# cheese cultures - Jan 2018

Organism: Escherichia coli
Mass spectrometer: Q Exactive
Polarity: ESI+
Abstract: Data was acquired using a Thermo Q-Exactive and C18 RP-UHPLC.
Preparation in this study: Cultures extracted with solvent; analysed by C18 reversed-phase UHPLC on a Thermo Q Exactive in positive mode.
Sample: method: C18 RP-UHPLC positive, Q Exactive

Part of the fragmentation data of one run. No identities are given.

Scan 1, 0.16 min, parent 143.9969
84.9598 (100) 122.0193 (52) 120.0236 (39) 102.9703 (18) 79.0181 (17) 97.0076 (10) 88.0233 (8) 120.9808 (6) 78.9972 (3) 56.9652 (3) 102.0131 (3) 70.0128 (2) 121.9662 (2) 125.9862 (2)

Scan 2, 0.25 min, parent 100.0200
82.0139 (100) 58.9983 (72) 77.0086 (53) 95.0189 (9) 56.9653 (6) 83.0147 (4) 78.0095 (4) 59.9990 (4) 72.0448 (3) 84.0809 (3) 88.0043 (3) 56.0500 (3)

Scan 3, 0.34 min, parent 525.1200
164.9302 (100) 259.1027 (17) 379.0616 (14) 80.9480 (8) 361.0517 (5) 176.0294 (5) 244.8704 (5) 310.9878 (3) 176.0657 (3) 277.1129 (2) 233.0872 (2) 304.8261 (2)

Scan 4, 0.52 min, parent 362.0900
136.0618 (100) 187.1077 (11) 133.0608 (11) 112.9999 (8) 176.0659 (6) 72.0811 (5) 362.0863 (5) 244.0927 (4) 97.0285 (4) 84.0446 (4) 148.0603 (4) 179.0103 (3) 137.0660 (3) 227.0316 (3) 70.0291 (3) 86.0966 (3) 129.0659 (3) 85.0286 (2)

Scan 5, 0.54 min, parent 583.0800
164.9302 (100) 186.9120 (29) 401.0436 (18) 259.1030 (18) 379.0619 (18) 176.0660 (11) 437.0205 (10) 204.9229 (8) 357.0173 (5) 361.0508 (5) 467.1991 (4) 525.1213 (3) 310.9878 (3) 277.1129 (2) 250.9675 (2) 80.9480 (2)

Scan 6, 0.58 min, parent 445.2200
308.1576 (100) 195.0740 (61) 445.2176 (52) 178.0589 (10) 175.0456 (9) 262.1530 (9) 215.0379 (8) 309.1608 (7) 129.1023 (7) 62.9822 (7) 86.0964 (5) 297.0794 (5) 177.0636 (4) 305.1078 (4) 327.0907 (4) 84.0810 (4) 154.0842 (3) 80.9477 (3) 290.1467 (2) 233.0479 (2) 385.0483 (2) 387.0465 (2)

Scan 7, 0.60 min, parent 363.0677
305.1080 (100) 175.0457 (92) 62.9821 (16) 287.0975 (10) 306.1110 (7) 193.0564 (6) 327.0900 (5) 136.0619 (4) 297.0793 (4) 215.0376 (3) 133.0608 (3) 288.0784 (3) 176.0496 (3)

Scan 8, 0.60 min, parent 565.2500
305.1080 (100) 175.0457 (69) 283.1264 (11) 62.9822 (10) 287.0967 (8) 306.0562 (7) 306.1115 (5) 164.9312 (5) 206.0407 (5) 193.0562 (3) 288.0803 (2)

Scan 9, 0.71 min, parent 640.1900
604.2069 (100) 199.9907 (78) 399.2108 (77) 210.0497 (67) 216.0719 (60) 329.1569 (18) 631.5763 (9) 300.0683 (9) 258.0199 (8) 105.0797 (7) 369.3779 (7) 70.0659 (7) 120.8553 (7) 80.0582 (6) 52.9765 (5)

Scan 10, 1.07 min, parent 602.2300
314.0670 (100) 287.0570 (26) 284.0816 (25) 332.0779 (23) 187.0168 (21) 70.0653 (17) 200.0015 (10) 408.1100 (8) 270.0667 (8) 440.1402 (7) 185.0025 (7) 157.0062 (7) 169.9897 (6) 328.0736 (6) 217.0284 (6) 99.9480 (6) 346.0962 (6) 161.9848 (6) 266.0502 (6) 216.0200 (6) 169.1350 (6) 396.1100 (6)

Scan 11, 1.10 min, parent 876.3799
314.0666 (100) 332.0778 (23) 287.0560 (23) 440.1361 (15) 408.1099 (15) 458.1463 (14) 266.0472 (13) 284.0832 (13) 346.0944 (12) 270.0658 (7) 216.0187 (7) 312.0763 (6) 187.0167 (6) 200.0004 (6) 602.2239 (5) 378.0995 (5) 72.9376 (5) 253.0635 (5) 234.0302 (5) 297.0536 (5) 161.9846 (5) 185.0015 (5)

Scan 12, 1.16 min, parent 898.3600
368.0758 (100) 227.0091 (87) 279.1313 (23) 206.9829 (22) 353.0782 (19) 321.0500 (18) 335.0663 (16) 135.0418 (13) 224.9952 (13) 135.0529 (12) 152.0557 (12) 292.0481 (10) 241.9960 (9) 291.0413 (7) 334.0590 (7) 301.0347 (7) 196.9976 (4) 369.0768 (4) 261.0298 (4) 310.0577 (4) 226.0014 (4) 354.0603 (4)

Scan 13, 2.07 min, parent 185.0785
84.9598 (100) 185.0789 (61) 162.9891 (38) 143.9968 (28) 102.9703 (19) 163.0278 (18) 86.0965 (12) 125.9862 (9) 181.0384 (8) 153.0183 (5) 114.9564 (5) 138.0918 (4) 162.0076 (4) 114.9677 (4) 120.9808 (4) 115.9641 (4) 70.0655 (4) 116.9726 (3) 129.9788 (3) 70.9421 (3) 81.0338 (3) 138.1020 (3)

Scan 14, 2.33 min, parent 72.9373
55.0548 (100) 72.9374 (30) 57.0578 (28) 56.0581 (6) 55.9349 (4) 56.0500 (3) 53.0391 (3) 55.0184 (3)

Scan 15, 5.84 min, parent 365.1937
205.0837 (100) 263.1250 (50) 365.1933 (48) 273.1880 (32) 126.0525 (23) 262.2133 (22) 307.2702 (21) 137.0573 (21) 319.1519 (17) 195.0995 (12) 240.2322 (10) 324.1785 (8) 206.9282 (8) 69.0701 (4) 110.0712 (3) 95.0855 (3) 149.0567 (3) 70.0656 (3) 97.1014 (3) 130.0862 (3) 265.0832 (3) 264.1299 (3)

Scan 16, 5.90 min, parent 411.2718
411.2718 (100) 352.2843 (11) 70.0654 (7) 58.8976 (1)

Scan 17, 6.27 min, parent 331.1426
247.1216 (100) 229.1108 (45) 265.1320 (28) 285.1378 (12) 303.1469 (10) 331.1431 (9) 131.0014 (7) 149.0125 (7) 248.1254 (5) 112.9910 (5) 270.1381 (5) 211.1011 (4) 188.0704 (4) 56.9652 (4)

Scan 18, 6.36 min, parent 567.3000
247.1216 (100) 303.1478 (52) 229.1111 (35) 285.1367 (35) 265.1323 (23) 457.2838 (20) 131.0018 (10) 149.0122 (10) 321.1583 (10) 439.2724 (8) 339.1248 (7) 321.1144 (6) 248.1249 (6) 70.0654 (5) 377.1857 (5) 326.1647 (5) 270.1364 (5) 112.9905 (4) 211.1007 (3) 252.1261 (2) 86.0965 (2)

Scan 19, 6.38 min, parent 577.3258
247.1217 (100) 331.1430 (68) 229.1112 (38) 303.1479 (35) 285.1366 (31) 265.1324 (28) 349.1539 (17) 149.0124 (10) 131.0014 (10) 321.1591 (8) 457.2833 (8) 439.2706 (6) 270.1385 (3) 248.1261 (3) 211.1012 (3) 332.1475 (3) 112.9911 (3) 70.0655 (3) 286.1416 (2) 372.1696 (2) 507.5417 (2) 273.1370 (2)

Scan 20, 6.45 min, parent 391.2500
391.2469 (100) 149.0233 (11) 334.1382 (5) 333.1353 (4) 351.1452 (4) 335.1404 (4) 311.2462 (3) 57.0703 (2) 110.8554 (2) 177.0219 (2)

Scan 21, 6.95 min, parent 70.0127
53.0027 (100) 68.0497 (52)

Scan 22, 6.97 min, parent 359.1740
275.1526 (100) 257.1422 (80) 313.1672 (14) 359.1757 (11) 298.1685 (8) 131.0018 (7) 149.0121 (7) 276.1560 (6) 239.1304 (6) 280.1588 (5) 293.1635 (4) 331.1781 (4) 258.1456 (4) 56.9653 (4) 112.9907 (3)

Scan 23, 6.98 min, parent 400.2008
275.1526 (100) 257.1421 (87) 359.1740 (38) 313.1679 (25) 331.1785 (8) 239.1312 (7) 276.1558 (7) 280.1575 (6) 258.1457 (6) 298.1682 (6) 131.0014 (6) 293.1625 (5) 149.0120 (5) 360.1780 (4) 112.9908 (4) 377.1841 (4) 177.0066 (3) 314.1726 (3) 56.9653 (2) 354.1954 (2)

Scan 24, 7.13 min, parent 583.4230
311.1889 (100) 329.1997 (80) 293.1785 (29) 583.4255 (13) 347.2126 (11) 330.2032 (7) 352.2151 (6) 312.1925 (6) 334.2063 (4) 294.1817 (2)

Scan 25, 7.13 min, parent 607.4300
335.1890 (100) 353.1998 (31) 317.1785 (30) 311.1898 (13) 329.2003 (11) 336.1931 (8) 376.2149 (6) 313.1764 (4) 283.1219 (3) 241.1103 (3) 265.1110 (2) 293.1789 (2)

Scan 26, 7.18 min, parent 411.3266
83.0856 (100) 59.0496 (54) 55.0548 (38) 393.3153 (30) 95.0857 (27) 253.1947 (25) 375.3042 (23) 251.1796 (22) 187.0268 (22) 197.1328 (20) 211.1482 (19) 123.1166 (12) 271.0832 (11) 109.1011 (10) 69.0703 (10) 345.1573 (10) 327.1487 (9) 159.1156 (9) 81.0701 (8) 353.2841 (8) 323.2379 (8) 113.0957 (8)

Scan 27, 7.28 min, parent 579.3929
327.1840 (100) 345.1949 (35) 579.3942 (15) 309.1725 (14) 350.2002 (10) 328.1875 (8) 346.1990 (3)

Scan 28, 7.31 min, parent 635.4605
337.2047 (100) 319.1943 (41) 355.2156 (34) 315.1905 (10) 338.2072 (9) 378.2314 (7) 360.2209 (3) 356.2198 (3) 320.1971 (3) 339.1906 (3) 343.2212 (2)

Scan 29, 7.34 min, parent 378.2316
337.2043 (100) 319.1943 (57) 355.2159 (35) 337.1666 (18) 189.0057 (13) 378.2317 (10) 338.2083 (10) 174.9902 (6) 320.1975 (5) 203.0213 (5) 356.2199 (4) 335.1510 (4) 360.2214 (4) 185.0112 (4) 347.2580 (3) 170.9951 (3) 199.0264 (3)

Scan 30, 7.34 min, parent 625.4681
337.2052 (100) 625.4647 (60) 319.1938 (54) 355.2152 (52) 341.2294 (35) 323.2190 (34) 338.2104 (9) 355.1778 (8) 330.2082 (6) 316.7556 (6) 269.9140 (5) 110.0299 (5) 51.0700 (4)

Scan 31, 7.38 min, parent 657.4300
377.1972 (100) 657.4393 (41) 359.1894 (14) 406.7394 (8) 305.1969 (7) 145.9068 (7) 378.2000 (7) 91.0988 (6)

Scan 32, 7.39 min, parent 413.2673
271.1581 (100) 289.1683 (93) 373.1894 (50) 327.1841 (22) 156.9899 (16) 57.0704 (15) 213.0517 (7) 253.1468 (7) 345.1935 (6) 371.1590 (5) 294.1739 (5) 95.0853 (4) 67.0547 (4) 55.0546 (4) 337.0086 (4) 215.2189 (4) 83.0855 (4)

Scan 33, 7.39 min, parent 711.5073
337.2045 (100) 339.2213 (64) 355.2148 (40) 319.1946 (33) 357.2318 (31) 321.2097 (24) 338.2097 (6) 594.9033 (5) 378.2312 (4) 380.2502 (4) 407.6521 (3) 186.0427 (3) 88.9327 (3) 54.9942 (3)

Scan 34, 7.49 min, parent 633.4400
335.1893 (100) 353.2004 (42) 336.1923 (16) 337.2050 (12) 376.2160 (9) 354.2054 (8) 355.2126 (4) 89.0598 (4) 551.1749 (3)

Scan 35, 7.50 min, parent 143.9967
79.0181 (100) 88.0233 (43) 70.0129 (22) 121.9662 (14) 56.9653 (12) 84.9598 (8) 120.9650 (4) 62.9294 (3)

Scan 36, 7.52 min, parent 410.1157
341.2067 (100) 387.0996 (36) 291.1628 (31) 309.1730 (30) 342.2112 (27) 369.0910 (21) 343.2202 (21) 158.9952 (14) 345.1595 (6) 243.0531 (6) 365.1983 (5) 187.0052 (5) 275.1538 (4) 369.1413 (4) 173.0118 (4) 337.1761 (4) 229.0712 (4) 189.0062 (3) 220.9850 (3) 331.1082 (3) 89.0595 (3) 369.2049 (3)

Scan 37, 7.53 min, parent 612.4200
341.2065 (100) 315.1910 (69) 342.2097 (37) 316.1942 (21) 89.0596 (17) 133.0858 (4) 71.0858 (3) 444.0056 (3) 340.2266 (3) 462.4442 (2) 56.0209 (2) 85.1012 (2)

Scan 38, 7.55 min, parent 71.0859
55.0548 (100) 57.0578 (29) 54.0343 (16) 55.0183 (14) 53.0027 (12) 68.0500 (11) 64.9707 (6)

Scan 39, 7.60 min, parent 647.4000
351.1613 (100) 335.1893 (97) 353.2004 (64) 352.1653 (9) 336.1929 (9) 376.2167 (8) 350.1630 (8) 354.2034 (4) 333.2082 (3) 349.1471 (3) 329.2027 (2) 208.0498 (2) 255.0699 (2)

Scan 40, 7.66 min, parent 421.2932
339.2209 (100) 357.2315 (98) 421.2924 (80) 321.2097 (35) 375.2423 (22) 341.2662 (15) 380.2465 (11) 340.2238 (11) 358.2363 (9) 362.2360 (4) 322.2128 (4) 376.2475 (3)

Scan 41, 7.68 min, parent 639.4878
339.2209 (100) 357.2314 (85) 321.2099 (42) 375.2417 (14) 380.2473 (9) 340.2236 (8) 358.2349 (8) 639.4945 (6) 362.2367 (5) 322.2141 (3)

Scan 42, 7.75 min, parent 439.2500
285.0994 (100) 189.0056 (88) 201.0419 (53) 275.0786 (47) 355.1778 (39) 174.9902 (35) 339.1837 (32) 203.0210 (27) 373.1885 (27) 170.9952 (22) 185.0107 (22) 199.0262 (22) 338.1858 (18) 257.0681 (17) 191.0011 (16) 229.0370 (15) 299.1147 (14) 203.0378 (13) 357.1936 (13) 356.1954 (13) 217.0366 (12) 337.1663 (11)

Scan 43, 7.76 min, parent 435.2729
435.2709 (100) 336.1863 (11) 335.1863 (10) 319.2244 (8) 353.1968 (7) 354.1953 (6) 375.2477 (5) 193.1223 (2) 333.1707 (1) 147.8170 (1) 71.0859 (1)

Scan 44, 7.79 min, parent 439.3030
439.3033 (100) 189.0060 (31) 285.0991 (26) 375.1832 (20) 174.9902 (19) 271.0833 (18) 355.1772 (17) 187.0266 (15) 275.0788 (14) 373.1885 (13) 201.0415 (13) 203.0210 (9) 339.1835 (8) 185.0108 (8) 199.0265 (7) 357.1903 (7) 229.0367 (6) 170.9953 (6) 203.0379 (6) 191.0015 (6) 189.0224 (6) 356.1902 (6)

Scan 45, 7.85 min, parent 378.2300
355.2160 (100) 337.2051 (35) 373.2274 (27) 378.2296 (11) 80.9480 (11) 343.2230 (10) 356.2200 (10) 69.0702 (6) 267.2097 (5) 81.0700 (3) 285.2200 (2) 374.2318 (2) 145.1017 (2) 337.2432 (2)

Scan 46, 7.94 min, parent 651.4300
371.1880 (100) 353.1779 (49) 351.1617 (20) 372.1909 (12) 369.1721 (11) 394.2043 (10) 370.1924 (9) 354.1814 (9) 651.4264 (6) 352.1809 (5) 355.2186 (5) 184.0735 (3)

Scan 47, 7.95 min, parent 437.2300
201.0421 (100) 189.0056 (90) 373.1886 (84) 275.0787 (61) 355.1780 (54) 285.0993 (54) 170.9949 (28) 174.9900 (26) 257.0682 (22) 229.0371 (22) 396.2047 (21) 173.0106 (19) 158.9951 (18) 187.0263 (17) 177.0057 (16) 270.0762 (14) 271.0840 (13) 243.0527 (12) 215.0573 (12) 199.0261 (11) 283.0836 (11) 391.1985 (11)

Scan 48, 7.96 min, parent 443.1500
299.1890 (100) 317.2000 (60) 401.2220 (46) 443.1472 (29) 300.1926 (27) 318.2035 (21) 355.2153 (20) 281.1788 (18) 402.2254 (18) 178.9023 (9) 356.2188 (8) 322.2054 (7) 319.2236 (6) 201.1630 (5) 112.9918 (5) 199.2166 (5) 213.8933 (5) 292.0127 (5) 118.0387 (4) 303.2623 (4) 73.0288 (4)

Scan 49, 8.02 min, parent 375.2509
343.2248 (100) 375.2501 (12) 344.2280 (10) 355.2503 (7) 112.0281 (5) 355.7511 (3) 149.0128 (2) 57.0703 (2) 69.0701 (2)

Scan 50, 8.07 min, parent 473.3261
123.0441 (100) 351.2892 (33) 473.3268 (17) 349.2737 (6) 352.2931 (5) 179.1427 (4) 333.2773 (3) 116.0708 (3) 124.0475 (2)

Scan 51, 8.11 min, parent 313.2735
57.0704 (100) 71.0859 (84) 83.0857 (83) 81.0701 (82) 69.0702 (80) 97.1013 (76) 95.0856 (74) 313.2765 (65) 109.1012 (53) 67.0546 (39) 141.1273 (34) 121.1011 (30) 111.1168 (30) 123.1168 (30) 55.0548 (27) 57.0340 (20) 85.1013 (18) 93.0699 (17) 147.1177 (14) 119.0857 (14) 259.2430 (13) 133.1015 (13)

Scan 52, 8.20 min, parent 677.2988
677.2989 (100) 409.1755 (84) 621.2351 (12) 410.1781 (10) 471.1304 (9) 181.0262 (6)

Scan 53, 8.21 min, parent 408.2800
125.0210 (100) 408.2804 (22) 303.1465 (18) 153.0525 (18) 321.1565 (14) 123.0440 (9) 173.0108 (9) 189.0060 (8) 126.0242 (8) 174.9899 (8) 344.1708 (7) 326.1620 (4) 389.3053 (4) 177.0057 (4) 116.9719 (4) 367.2463 (3) 71.0858 (3) 339.1693 (3) 158.9956 (3) 285.1365 (2)

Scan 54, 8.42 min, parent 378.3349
378.3346 (100) 337.1673 (85) 189.0056 (51) 174.9899 (21) 225.0418 (21) 185.0108 (18) 203.0212 (17) 239.0577 (16) 335.1521 (14) 338.1709 (14) 170.9951 (14) 199.0268 (10) 167.0365 (9) 211.0263 (7) 229.0374 (6) 171.0314 (6) 157.0160 (5) 183.0313 (5) 181.0518 (5) 201.0057 (5) 253.0729 (5) 131.0003 (5)

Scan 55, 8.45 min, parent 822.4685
327.2268 (100) 88.9975 (25) 430.1761 (18) 822.4687 (9) 328.2314 (8) 62.9821 (8) 162.9077 (8) 431.1772 (4) 444.1538 (4) 448.1855 (2)

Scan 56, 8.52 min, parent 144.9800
121.9663 (100) 62.9295 (17) 103.9556 (12) 144.9822 (11) 120.9649 (3)

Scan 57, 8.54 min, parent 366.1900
189.0057 (100) 185.0110 (58) 203.0215 (55) 325.1669 (49) 174.9902 (46) 199.0268 (32) 323.1522 (28) 170.9949 (26) 131.0005 (20) 181.0520 (15) 217.0377 (15) 171.0314 (14) 213.0429 (12) 143.0004 (11) 209.0835 (11) 153.0210 (10) 157.0163 (10) 167.0368 (9) 223.1001 (9) 343.1797 (9) 321.1357 (9) 283.1217 (9)

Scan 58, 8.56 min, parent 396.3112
378.3008 (100) 95.0856 (54) 350.3047 (50) 81.0704 (45) 57.0704 (43) 97.1014 (42) 299.2583 (40) 71.0859 (39) 83.0856 (36) 334.3110 (36) 69.0703 (34) 109.1014 (30) 123.1171 (27) 71.0495 (27) 280.2636 (15) 67.0546 (14) 155.1434 (14) 70.0655 (10) 99.0805 (10) 121.1018 (9) 369.8551 (9) 245.2257 (9)

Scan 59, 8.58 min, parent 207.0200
115.9641 (100) 133.9747 (33) 184.0016 (12) 156.9908 (10) 165.9910 (7) 165.1137 (4) 84.9599 (4) 116.9727 (4) 148.0863 (2) 207.0175 (2) 189.1631 (2) 113.9637 (2)

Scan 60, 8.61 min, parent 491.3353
491.3305 (100) 319.2247 (10) 173.1172 (4) 210.0012 (3)

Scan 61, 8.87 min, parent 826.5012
329.2426 (100) 88.9974 (33) 432.1908 (22) 162.9073 (9) 330.2463 (9) 826.5011 (8) 450.2024 (6) 446.1695 (6) 62.9821 (5)

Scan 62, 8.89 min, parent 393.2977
393.2996 (100) 184.0738 (7) 111.0418 (7) 305.2458 (7) 95.0849 (5) 69.0703 (5) 262.2176 (4) 246.7803 (4) 212.0593 (4) 125.1309 (4) 285.1053 (4) 127.1694 (3) 68.0456 (3)

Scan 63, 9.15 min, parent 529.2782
529.2788 (100) 142.9383 (17) 164.1049 (3) 265.7085 (3) 133.1590 (3) 63.9768 (3) 123.0213 (2) 60.9755 (2)
